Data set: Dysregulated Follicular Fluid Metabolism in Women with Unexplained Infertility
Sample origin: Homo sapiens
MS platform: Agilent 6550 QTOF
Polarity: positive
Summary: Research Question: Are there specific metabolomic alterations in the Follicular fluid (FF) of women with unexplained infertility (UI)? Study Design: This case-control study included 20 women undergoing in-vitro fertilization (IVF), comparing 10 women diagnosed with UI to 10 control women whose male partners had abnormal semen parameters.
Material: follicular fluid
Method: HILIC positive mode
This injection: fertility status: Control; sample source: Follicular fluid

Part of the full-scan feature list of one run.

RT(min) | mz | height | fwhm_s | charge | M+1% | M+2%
5.36 | 607.3864 | 3.7e3 | 71 | - | - | -
5.36 | 778.4850 | 3.6e3 | 53 | - | - | -
5.36 | 721.4168 | 3.6e3 | 41 | - | - | -
5.36 | 535.3405 | 3.5e3 | 22 | - | - | -
5.36 | 188.1843 | 3.2e3 | 23 | - | - | -
5.36 | 489.3124 | 3.2e3 | 71 | - | - | -
5.36 | 790.4847 | 2.8e3 | 53 | - | - | -
5.36 | 678.4262 | 2.7e3 | 51 | - | - | -
5.36 | 461.2913 | 2.2e3 | 18 | - | - | -
5.43 | 622.3977 | 7.1e3 | 34 | - | - | -
5.43 | 410.2743 | 6.9e3 | 53 | - | - | -
5.43 | 491.2965 | 6.9e3 | 76 | - | - | -
5.43 | 676.4079 | 6.1e3 | 80 | - | - | -
5.43 | 489.2798 | 6.0e3 | 38 | - | - | -
5.43 | 354.2315 | 3.8e3 | 28 | - | - | -
5.43 | 735.4368 | 3.4e3 | 31 | - | - | -
5.43 | 256.1728 | 3.1e3 | 29 | - | - | -
5.43 | 617.3730 | 3.0e3 | 76 | - | - | -
5.43 | 454.2882 | 3.0e3 | 22 | - | - | -
5.43 | 415.2751 | 2.7e3 | 51 | - | - | -
5.43 | 533.3345 | 2.5e3 | 71 | - | - | -
5.51 | 648.4142 | 6.0e3 | 57 | 1 | 52 | -
5.51 | 146.1635 | 5.9e3 | 43 | - | - | -
5.51 | 510.3361 | 5.8e3 | 57 | 1 | 54 | -
5.51 | 497.3154 | 5.7e3 | 25 | - | - | -
5.51 | 509.3175 | 4.8e3 | 85 | - | - | -
5.51 | 719.4504 | 4.8e3 | 60 | - | - | -
5.51 | 506.2783 | 4.0e3 | 34 | - | - | -
5.51 | 519.2899 | 3.6e3 | 34 | - | - | -
5.51 | 747.4380 | 3.1e3 | 60 | - | - | -
5.51 | 568.3556 | 3.0e3 | 25 | - | - | -
5.51 | 762.4896 | 3.0e3 | 48 | - | - | -
5.51 | 433.2073 | 2.8e3 | 43 | - | - | -
5.51 | 404.1220 | 2.8e3 | 59 | - | - | -
5.51 | 764.4695 | 2.7e3 | 31 | - | - | -
5.51 | 449.2502 | 2.7e3 | 39 | - | - | -
5.51 | 748.4651 | 2.7e3 | 22 | - | - | -
5.51 | 366.2542 | 2.6e3 | 42 | - | - | -
5.57 | 199.1532 | 8.5e3 | 43 | - | - | -
5.57 | 137.0438 | 7.6e3 | 16 | - | - | -
5.57 | 636.4146 | 7.0e3 | 53 | 1 | 50 | -
5.57 | 467.2954 | 7.0e3 | 71 | - | - | -
5.57 | 540.3513 | 6.9e3 | 76 | - | - | -
5.57 | 711.4459 | 6.9e3 | 26 | - | - | -
5.57 | 595.3877 | 6.1e3 | 55 | 1 | 41 | -
5.57 | 484.3072 | 6.0e3 | 48 | - | - | -
5.57 | 725.4625 | 5.9e3 | 38 | - | - | -
5.57 | 597.3706 | 5.8e3 | 57 | - | - | -
5.57 | 130.1325 | 5.3e3 | 38 | - | - | -
5.57 | 695.4523 | 5.1e3 | 38 | - | - | -
5.57 | 666.4259 | 4.6e3 | 71 | - | - | -
5.57 | 319.1631 | 4.5e3 | 17 | - | - | -
5.57 | 610.3999 | 4.3e3 | 58 | - | - | -
5.57 | 532.3227 | 4.1e3 | 60 | - | - | -
5.57 | 652.4130 | 4.1e3 | 55 | - | - | -
5.57 | 299.2143 | 3.9e3 | 76 | - | - | -
5.57 | 650.4264 | 3.8e3 | 57 | - | - | -
5.57 | 665.4332 | 3.8e3 | 20 | - | - | -
5.57 | 594.3910 | 3.7e3 | 20 | - | - | -
5.57 | 355.2396 | 3.5e3 | 80 | - | - | -
5.57 | 307.1651 | 3.5e3 | 117 | - | - | -
5.57 | 780.5041 | 3.4e3 | 45 | - | - | -
5.57 | 598.3865 | 3.3e3 | 26 | - | - | -
5.57 | 346.2263 | 3.2e3 | 43 | - | - | -
5.57 | 555.3493 | 3.2e3 | 57 | - | - | -
5.57 | 418.2760 | 3.1e3 | 16 | - | - | -
5.57 | 750.4921 | 3.1e3 | 48 | - | - | -
5.57 | 438.2803 | 2.9e3 | 43 | - | - | -
5.57 | 295.2165 | 2.8e3 | 29 | - | - | -
5.57 | 356.2344 | 2.8e3 | 22 | - | - | -
5.57 | 738.4868 | 2.7e3 | 38 | - | - | -
5.57 | 694.4333 | 2.6e3 | 31 | - | - | -
5.57 | 737.4644 | 2.6e3 | 68 | - | - | -
5.57 | 776.4658 | 2.4e3 | 22 | - | - | -
5.65 | 218.1953 | 8.3e3 | 43 | - | - | -
5.65 | 425.2862 | 8.1e3 | 48 | - | - | -
5.65 | 654.4273 | 8.1e3 | 38 | - | - | -
5.65 | 190.2002 | 8.0e3 | 53 | - | - | -
5.65 | 521.3241 | 7.9e3 | 47 | - | - | -
5.65 | 612.4136 | 6.9e3 | 48 | - | - | -
5.65 | 399.3148 | 6.8e3 | 53 | - | - | -
5.65 | 563.4975 | 6.6e3 | 17 | - | - | -
5.65 | 437.2845 | 6.5e3 | 43 | - | - | -
5.65 | 581.3733 | 6.4e3 | 57 | - | - | -
5.65 | 565.3776 | 6.3e3 | 48 | - | - | -
5.65 | 683.4526 | 6.1e3 | 29 | - | - | -
5.65 | 450.2848 | 6.0e3 | 48 | - | - | -
5.65 | 624.4132 | 5.8e3 | 43 | - | - | -
5.65 | 451.2994 | 5.8e3 | 53 | 1 | 44 | -
5.65 | 697.4679 | 5.6e3 | 29 | - | - | -
5.65 | 709.4648 | 5.4e3 | 34 | - | - | -
5.65 | 638.4264 | 4.7e3 | 38 | - | - | -
5.65 | 411.2730 | 4.5e3 | 43 | - | - | -
5.65 | 297.2357 | 4.1e3 | 84 | - | - | -
5.65 | 346.2891 | 4.0e3 | 43 | - | - | -
5.65 | 597.4013 | 4.0e3 | 43 | - | - | -
5.65 | 483.3818 | 4.0e3 | 34 | - | - | -
5.65 | 420.2633 | 3.9e3 | 67 | - | - | -
5.65 | 506.3412 | 3.8e3 | 48 | - | - | -
5.65 | 368.2709 | 3.7e3 | 52 | - | - | -
